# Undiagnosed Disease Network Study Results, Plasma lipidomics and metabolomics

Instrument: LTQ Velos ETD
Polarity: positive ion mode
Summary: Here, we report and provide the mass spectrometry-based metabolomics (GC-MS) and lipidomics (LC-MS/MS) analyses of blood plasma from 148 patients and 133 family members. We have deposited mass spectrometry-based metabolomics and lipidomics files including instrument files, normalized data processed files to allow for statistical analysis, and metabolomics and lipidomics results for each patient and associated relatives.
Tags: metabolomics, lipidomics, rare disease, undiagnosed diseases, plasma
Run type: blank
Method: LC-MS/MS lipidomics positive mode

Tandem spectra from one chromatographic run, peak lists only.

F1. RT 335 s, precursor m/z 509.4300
356.1954 / 100%; 154.0517 / 29%; 478.3105 / 29%

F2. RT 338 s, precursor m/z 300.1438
283.1648 / 100%; 282.1052 / 90%; 242.0358 / 42%; 239.2315 / 40%; 240.7660 / 31%; 255.2123 / 27%; 199.0576 / 25%; 265.2650 / 25%; 228.1076 / 17%; 257.8831 / 15%; 214.9292 / 14%; 213.9654 / 13%; 200.1829 / 9%; 267.9556 / 9%; 238.1463 / 9%; 208.2253 / 9%; 237.1750 / 8%; 264.1192 / 8%; 107.9537 / 7%

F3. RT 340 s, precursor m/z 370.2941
123.0426 / 100%; 154.1443 / 40%; 199.1577 / 28%; 217.1414 / 13%; 81.0656 / 8%; 339.2668 / 7%; 98.0952 / 7%; 95.1278 / 5%

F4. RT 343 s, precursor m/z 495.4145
356.2185 / 100%; 139.9669 / 84%; 342.1642 / 57%; 464.2673 / 43%; 153.9794 / 14%; 439.0887 / 10%; 437.0005 / 8%; 477.2007 / 7%; 337.8693 / 5%; 357.0924 / 4%; 459.0968 / 4%

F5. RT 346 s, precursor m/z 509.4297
356.2702 / 100%; 478.3463 / 30%; 154.0721 / 26%

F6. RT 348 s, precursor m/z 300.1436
282.2324 / 100%; 283.2274 / 70%; 160.1093 / 33%; 200.0389 / 30%; 255.2800 / 19%; 254.1080 / 18%; 95.1105 / 18%; 270.8225 / 14%; 232.0286 / 12%; 240.8601 / 11%; 199.0829 / 11%; 244.0427 / 10%; 246.3030 / 9%; 210.1561 / 9%; 140.1731 / 8%; 133.0506 / 8%; 212.1736 / 7%; 237.0000 / 6%; 142.0723 / 6%; 215.9633 / 5%; 258.1621 / 5%; 150.9563 / 4%

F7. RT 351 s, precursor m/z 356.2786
123.0068 / 100%; 140.0532 / 84%; 356.2838 / 55%; 154.0788 / 33%; 338.3680 / 15%; 325.1200 / 9%; 81.0968 / 9%; 199.2065 / 7%; 339.3702 / 7%; 98.0440 / 5%; 256.8524 / 5%; 200.0837 / 5%; 185.1170 / 5%; 268.9471 / 4%; 198.0810 / 4%; 79.1049 / 4%; 95.1041 / 4%

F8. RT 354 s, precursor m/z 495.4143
140.0480 / 100%; 356.2873 / 83%; 342.3376 / 74%; 464.3334 / 43%; 154.0887 / 21%; 478.3636 / 9%; 378.8814 / 7%; 435.0957 / 6%; 439.1888 / 6%; 468.9843 / 5%; 477.1535 / 5%

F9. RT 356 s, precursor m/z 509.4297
356.2537 / 100%; 478.3303 / 28%; 154.0663 / 27%

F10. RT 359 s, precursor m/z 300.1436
283.1895 / 100%; 242.0105 / 87%; 282.2024 / 61%; 272.2764 / 59%; 259.0409 / 59%; 181.1390 / 51%; 178.9807 / 44%; 200.0482 / 38%; 268.3141 / 30%; 257.1488 / 27%; 254.2610 / 24%; 265.2537 / 23%; 240.2035 / 20%; 213.8880 / 18%; 123.0126 / 13%; 244.1061 / 12%; 115.0322 / 12%; 225.2634 / 8%; 226.2011 / 8%; 262.2709 / 8%; 199.1063 / 6%; 264.0757 / 6%

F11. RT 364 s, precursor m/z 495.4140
140.0988 / 100%; 342.3420 / 75%; 356.2791 / 63%; 464.4473 / 40%; 154.0979 / 20%; 435.0093 / 9%; 478.2716 / 9%; 357.3560 / 9%; 343.3441 / 8%; 477.4069 / 7%; 437.0334 / 6%

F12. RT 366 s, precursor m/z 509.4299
356.1915 / 100%; 154.0582 / 28%; 478.3250 / 25%

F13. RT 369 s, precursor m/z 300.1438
283.1259 / 100%; 284.0676 / 26%; 282.0647 / 26%; 256.9499 / 23%; 118.0978 / 18%; 258.1825 / 16%; 187.2224 / 14%; 242.1245 / 14%; 240.9807 / 13%; 165.1678 / 12%; 258.8844 / 10%; 128.9259 / 7%; 198.1772 / 7%; 244.1458 / 5%; 101.1209 / 5%

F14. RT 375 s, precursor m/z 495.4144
356.1866 / 100%; 140.0217 / 74%; 342.1775 / 71%; 464.2688 / 38%; 154.1393 / 25%; 477.3482 / 12%; 435.1721 / 10%; 437.0328 / 8%; 439.1506 / 8%; 141.0714 / 7%; 357.2331 / 6%; 123.0945 / 6%; 429.3343 / 5%; 436.0364 / 4%; 478.4480 / 4%; 385.0784 / 4%; 451.1646 / 4%

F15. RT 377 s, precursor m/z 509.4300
356.2131 / 100%; 154.0166 / 31%; 478.3201 / 29%

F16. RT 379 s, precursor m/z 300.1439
283.0999 / 100%; 241.8928 / 55%; 282.0382 / 54%; 284.1519 / 50%; 200.1513 / 41%; 240.2459 / 28%; 285.1599 / 23%; 129.9733 / 20%; 222.1992 / 20%; 240.8823 / 19%; 230.0952 / 17%; 259.0369 / 13%; 106.0094 / 12%; 187.9171 / 12%; 214.8752 / 12%; 236.2771 / 12%; 218.8437 / 10%; 228.1896 / 10%; 265.0398 / 8%; 114.0195 / 6%; 262.9878 / 6%; 95.1151 / 6%

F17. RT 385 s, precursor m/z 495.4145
356.2977 / 100%; 140.0549 / 69%; 342.2843 / 55%; 464.4315 / 33%; 154.1505 / 17%; 477.4958 / 13%; 140.8568 / 9%; 434.8802 / 9%; 437.0336 / 8%; 123.0558 / 5%; 410.3020 / 5%; 408.2313 / 4%

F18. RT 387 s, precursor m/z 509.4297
356.2670 / 100%; 478.3710 / 32%; 154.0773 / 29%

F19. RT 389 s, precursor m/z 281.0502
263.2360 / 100%; 207.0222 / 76%; 245.0575 / 50%; 221.0323 / 30%; 150.9553 / 28%; 181.1610 / 28%; 223.0306 / 23%; 169.1576 / 18%; 205.0475 / 16%; 181.9883 / 15%; 166.1347 / 15%; 235.2638 / 14%; 209.2495 / 13%; 149.0172 / 12%; 150.1926 / 11%; 138.9438 / 11%; 123.0633 / 10%; 140.1035 / 10%; 140.9901 / 10%; 196.9665 / 9%; 194.0836 / 8%; 195.1877 / 8%

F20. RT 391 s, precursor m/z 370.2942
123.0416 / 100%; 370.2995 / 78%; 154.1046 / 32%; 199.0673 / 20%; 217.1729 / 8%; 339.3477 / 7%

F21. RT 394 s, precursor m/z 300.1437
283.1957 / 100%; 240.1321 / 79%; 199.0863 / 66%; 242.1205 / 44%; 256.7359 / 37%; 194.0887 / 34%; 243.1287 / 29%; 282.2898 / 27%; 200.0890 / 21%; 254.2679 / 20%; 159.9398 / 18%; 118.0882 / 17%; 213.0912 / 16%; 264.0829 / 13%; 225.1653 / 12%; 237.0202 / 11%; 255.3015 / 9%; 284.0765 / 8%; 258.1069 / 7%; 244.0267 / 7%; 197.0807 / 6%; 145.0823 / 6%

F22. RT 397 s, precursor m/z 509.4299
356.1881 / 100%; 478.2899 / 32%; 154.0263 / 29%

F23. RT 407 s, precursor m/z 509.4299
356.2081 / 100%; 154.0493 / 29%; 478.2940 / 28%

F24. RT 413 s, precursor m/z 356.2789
123.1389 / 100%; 140.0877 / 76%; 154.1469 / 23%; 339.3362 / 18%; 298.9209 / 17%; 199.1396 / 13%; 296.1456 / 7%; 98.0904 / 6%; 95.0765 / 6%; 79.0883 / 6%; 255.2500 / 5%; 296.9040 / 4%; 312.8807 / 4%

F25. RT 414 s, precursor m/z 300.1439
283.1625 / 100%; 282.2214 / 66%; 200.2484 / 47%; 237.0529 / 34%; 265.0516 / 28%; 254.2804 / 27%; 98.0924 / 24%; 199.0285 / 23%; 149.0651 / 22%; 225.1826 / 21%; 258.1039 / 20%; 255.3195 / 17%; 188.1257 / 15%; 109.0198 / 14%; 242.0249 / 13%; 252.2145 / 12%; 142.1871 / 11%; 155.0110 / 11%; 125.0153 / 11%; 184.1811 / 10%; 80.9291 / 9%; 263.8964 / 7%

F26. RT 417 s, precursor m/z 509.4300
356.2034 / 100%; 478.3136 / 32%; 154.0788 / 32%

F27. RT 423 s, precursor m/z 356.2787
140.1342 / 100%; 123.0495 / 96%; 154.1361 / 32%; 339.2581 / 19%; 98.0986 / 15%; 338.2237 / 15%; 329.1217 / 13%; 268.1593 / 11%; 81.1126 / 9%; 269.1579 / 9%; 333.0922 / 9%; 130.9422 / 9%; 120.0070 / 7%; 311.3635 / 7%; 217.1316 / 7%; 315.2446 / 7%; 299.0130 / 6%; 256.0980 / 6%; 230.2219 / 5%; 128.8708 / 5%; 320.2612 / 5%; 180.9838 / 5%

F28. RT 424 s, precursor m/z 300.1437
282.2569 / 100%; 283.3459 / 72%; 200.1378 / 69%; 240.7426 / 39%; 239.0194 / 28%; 222.0342 / 22%; 196.1452 / 19%; 218.9916 / 12%; 246.2764 / 12%; 256.0978 / 12%; 202.1154 / 12%; 256.9825 / 12%; 126.9209 / 12%; 263.0371 / 11%; 192.0244 / 10%; 147.0120 / 10%; 129.0234 / 8%; 213.2043 / 6%; 165.0136 / 5%

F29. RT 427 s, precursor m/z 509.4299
356.1935 / 100%; 478.2908 / 32%; 154.0142 / 26%

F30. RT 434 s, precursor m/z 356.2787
139.9859 / 100%; 123.0675 / 94%; 154.1675 / 22%; 267.9992 / 19%; 339.1297 / 19%; 185.0085 / 12%; 287.0818 / 9%; 81.1161 / 9%; 298.8320 / 9%; 340.0605 / 8%; 286.1126 / 8%; 267.0469 / 8%; 154.8891 / 8%; 230.0113 / 7%; 269.0196 / 6%; 217.1298 / 6%; 325.2878 / 6%; 199.1063 / 6%; 338.2953 / 5%; 315.1766 / 5%; 220.9637 / 4%; 95.1103 / 4%

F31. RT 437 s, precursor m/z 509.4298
356.2035 / 100%; 154.0709 / 29%; 478.3395 / 27%

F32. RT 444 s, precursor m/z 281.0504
263.2230 / 100%; 207.1287 / 46%; 181.1867 / 43%; 151.0253 / 34%; 180.1362 / 31%; 264.1941 / 30%; 206.1050 / 20%; 245.0891 / 17%; 220.9888 / 15%; 182.1256 / 14%; 222.8585 / 13%; 105.0324 / 11%; 254.9717 / 9%; 141.1476 / 9%; 246.2222 / 8%; 198.8368 / 8%; 264.9826 / 8%; 177.0868 / 7%; 168.1122 / 6%; 140.1404 / 6%; 126.1462 / 6%; 149.0373 / 6%

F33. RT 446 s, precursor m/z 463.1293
128.9535 / 100%; 179.7810 / 51%; 343.1262 / 49%; 323.8860 / 44%; 278.1151 / 43%; 386.4619 / 39%; 122.9873 / 39%; 231.8379 / 33%

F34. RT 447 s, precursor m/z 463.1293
454.7675 / 100%; 445.3099 / 96%; 446.0934 / 90%; 403.1029 / 53%; 396.9172 / 44%; 378.8921 / 42%; 404.9124 / 38%; 342.2863 / 28%; 435.4955 / 23%; 377.9012 / 19%; 403.8469 / 16%; 326.1148 / 15%; 112.0311 / 15%; 418.9373 / 15%; 211.1113 / 14%; 406.0964 / 14%; 327.1261 / 14%; 375.3074 / 13%; 287.2983 / 11%; 398.7005 / 10%; 301.1519 / 8%; 401.0944 / 8%

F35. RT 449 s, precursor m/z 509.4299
356.1759 / 100%; 478.3057 / 32%; 154.0023 / 32%; 357.2827 / 5%; 123.0659 / 4%

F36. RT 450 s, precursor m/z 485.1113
467.4468 / 100%; 425.3120 / 38%; 475.9486 / 36%; 468.3802 / 25%; 476.9072 / 20%; 302.2697 / 17%; 424.4438 / 16%; 427.1684 / 16%; 400.0088 / 13%; 426.1801 / 13%; 154.0933 / 12%; 349.0974 / 9%; 359.2460 / 8%; 440.3886 / 8%; 400.9246 / 8%; 368.9437 / 8%; 449.0911 / 8%; 161.1541 / 5%; 441.3438 / 5%; 406.2834 / 5%; 135.0446 / 5%; 184.1918 / 5%

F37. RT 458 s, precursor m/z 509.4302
356.2988 / 100%; 478.3802 / 33%; 154.0605 / 29%

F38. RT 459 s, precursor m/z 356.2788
123.0279 / 100%; 140.0532 / 93%; 269.0893 / 16%; 185.1829 / 13%; 268.1979 / 12%; 217.2112 / 12%; 297.0435 / 12%; 325.3442 / 11%; 81.0600 / 11%; 338.3370 / 11%; 256.0879 / 9%; 339.3246 / 8%; 286.0445 / 8%; 319.9126 / 8%; 299.0522 / 8%; 240.8633 / 7%; 198.9775 / 6%; 315.3606 / 5%; 128.9379 / 4%; 95.0454 / 4%; 181.1961 / 4%

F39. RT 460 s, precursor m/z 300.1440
283.2616 / 100%; 254.2529 / 31%; 214.9220 / 30%; 284.1107 / 30%; 242.0432 / 19%; 199.0373 / 19%; 237.1404 / 16%; 87.0697 / 12%; 210.8318 / 11%; 121.1620 / 11%; 82.0956 / 10%; 240.1368 / 9%; 123.1044 / 9%; 124.1184 / 8%; 214.0981 / 7%; 136.9475 / 7%; 199.9800 / 6%; 270.1382 / 6%; 269.2917 / 6%; 232.8932 / 6%; 108.0034 / 5%; 243.1855 / 4%

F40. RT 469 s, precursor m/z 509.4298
356.2194 / 100%; 478.3233 / 30%; 154.0328 / 25%

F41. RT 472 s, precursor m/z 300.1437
283.2604 / 100%; 282.2173 / 91%; 114.1355 / 52%; 242.1223 / 39%; 243.1361 / 21%; 275.0487 / 19%; 122.0395 / 19%; 265.2663 / 16%; 226.1190 / 15%; 168.1479 / 13%; 106.1187 / 11%; 182.0115 / 11%; 207.8240 / 9%; 221.1910 / 9%; 102.0847 / 8%; 213.9895 / 8%; 150.9232 / 8%; 81.0170 / 7%

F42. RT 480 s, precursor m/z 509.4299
356.1908 / 100%; 478.2704 / 30%; 154.0595 / 30%; 357.3100 / 5%; 449.0109 / 4%

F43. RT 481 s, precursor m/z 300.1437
283.1736 / 100%; 282.2982 / 65%; 200.1296 / 56%; 242.0918 / 30%; 180.0403 / 27%; 153.1055 / 26%; 270.1129 / 25%; 264.0708 / 24%; 258.9207 / 20%; 258.0557 / 20%; 219.0367 / 15%; 272.0750 / 13%; 188.0240 / 11%; 167.8617 / 11%; 239.1175 / 10%; 112.0340 / 10%; 106.0511 / 10%; 174.2068 / 10%; 214.0783 / 9%; 268.3294 / 9%; 151.0246 / 9%; 149.1035 / 8%

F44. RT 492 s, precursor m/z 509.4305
356.2052 / 100%; 478.3113 / 35%; 154.0230 / 24%

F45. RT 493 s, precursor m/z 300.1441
283.2639 / 100%; 282.3531 / 68%; 214.9659 / 36%; 242.2476 / 35%; 212.0883 / 30%; 230.9225 / 21%; 106.0942 / 20%; 257.0778 / 18%; 267.2715 / 16%; 160.1253 / 11%; 188.1504 / 11%; 112.8978 / 11%; 242.9213 / 10%; 200.0718 / 9%; 232.9988 / 8%; 258.8594 / 7%; 259.9429 / 7%

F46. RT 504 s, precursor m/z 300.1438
283.2316 / 100%; 282.2523 / 70%; 240.9167 / 52%; 242.0495 / 28%; 199.0237 / 25%; 285.2888 / 24%; 264.0781 / 20%; 243.1356 / 16%; 265.1838 / 15%; 215.0957 / 12%; 171.0609 / 12%; 144.8976 / 10%; 182.1035 / 9%; 116.1200 / 8%; 210.9461 / 7%; 140.1570 / 7%; 123.0185 / 6%

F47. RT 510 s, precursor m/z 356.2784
267.9586 / 100%; 122.9930 / 47%; 140.1249 / 44%; 266.9952 / 44%; 269.0216 / 34%; 286.0760 / 23%; 154.0937 / 18%; 284.9381 / 11%; 287.0682 / 10%; 340.1373 / 9%; 339.2795 / 8%; 270.1054 / 7%; 199.0717 / 7%; 217.1963 / 6%; 271.0256 / 5%; 338.2374 / 5%; 341.0240 / 5%

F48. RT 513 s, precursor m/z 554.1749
537.3307 / 100%; 371.0299 / 32%; 536.4744 / 11%; 494.3526 / 9%; 285.2293 / 8%; 468.8500 / 5%; 255.2844 / 5%; 293.1959 / 5%

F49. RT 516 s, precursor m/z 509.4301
356.2122 / 100%; 478.3042 / 29%; 154.0418 / 24%

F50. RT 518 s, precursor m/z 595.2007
578.1624 / 100%; 535.2729 / 14%; 537.2488 / 7%; 509.7783 / 6%; 577.4230 / 6%; 432.6804 / 5%; 559.2946 / 4%

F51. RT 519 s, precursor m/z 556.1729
539.3115 / 100%; 373.0881 / 65%; 538.5404 / 33%; 371.0693 / 31%; 521.1651 / 17%; 371.9509 / 11%; 496.2812 / 8%; 471.1590 / 7%; 498.8257 / 7%; 474.0122 / 7%; 413.3812 / 6%; 357.0767 / 5%; 441.3081 / 4%; 283.1021 / 4%; 224.0409 / 4%; 353.1430 / 4%

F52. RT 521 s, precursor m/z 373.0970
357.0676 / 100%; 287.0067 / 70%; 268.9961 / 57%; 267.0002 / 14%; 285.0107 / 14%; 286.0095 / 8%; 267.9994 / 7%; 341.0389 / 5%; 123.1169 / 4%

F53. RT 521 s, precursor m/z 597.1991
332.2789 / 100%; 345.3430 / 90%; 128.9534 / 90%; 119.9639 / 89%; 335.3085 / 83%; 446.7403 / 83%; 448.9848 / 83%; 486.7812 / 82%; 183.9022 / 80%; 351.9325 / 79%; 489.1075 / 75%; 169.2034 / 75%; 92.9760 / 73%; 125.0662 / 73%

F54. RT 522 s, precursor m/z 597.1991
514.8798 / 100%; 512.1116 / 72%; 580.3096 / 71%; 553.5098 / 71%; 537.0781 / 69%; 538.5169 / 67%; 585.3854 / 61%; 579.1202 / 58%; 539.2660 / 51%; 523.1814 / 49%; 512.9172 / 41%; 550.7140 / 36%; 433.0381 / 36%; 561.0159 / 29%; 249.0800 / 24%; 318.2109 / 23%; 372.0328 / 23%; 478.8573 / 23%; 480.8424 / 21%; 562.4037 / 20%; 494.8440 / 20%; 355.2690 / 20%

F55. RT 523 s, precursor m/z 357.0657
269.0186 / 100%; 140.1108 / 39%; 123.0642 / 35%; 267.0342 / 28%; 287.0950 / 25%; 268.0110 / 24%; 339.3088 / 20%; 124.0502 / 18%; 81.0972 / 15%; 285.1750 / 12%; 311.7858 / 8%; 149.1276 / 7%; 285.9365 / 6%; 325.3160 / 6%; 341.1244 / 5%; 296.3471 / 4%; 299.2606 / 4%

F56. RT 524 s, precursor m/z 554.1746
537.4265 / 100%; 536.7945 / 19%; 371.2017 / 13%; 496.1625 / 12%; 468.9709 / 9%; 285.2973 / 8%; 535.4312 / 7%; 494.2520 / 7%

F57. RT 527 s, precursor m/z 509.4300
356.2640 / 100%; 478.3684 / 30%; 154.0683 / 29%

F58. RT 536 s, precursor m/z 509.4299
356.2404 / 100%; 478.3151 / 27%; 154.1066 / 24%

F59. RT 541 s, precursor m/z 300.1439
300.1411 / 100%; 283.0863 / 41%; 240.0922 / 21%; 282.1998 / 19%; 112.0008 / 17%; 214.8541 / 11%; 168.0804 / 10%; 106.0205 / 10%; 200.2167 / 9%; 108.0136 / 8%; 244.9887 / 7%; 273.2419 / 6%; 242.0146 / 5%; 254.1874 / 4%; 226.0370 / 4%; 198.9744 / 4%; 128.9116 / 3%; 237.0771 / 2%; 125.1655 / 2%; 284.9118 / 2%

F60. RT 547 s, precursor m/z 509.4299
356.1962 / 100%; 478.3226 / 34%; 154.0261 / 32%
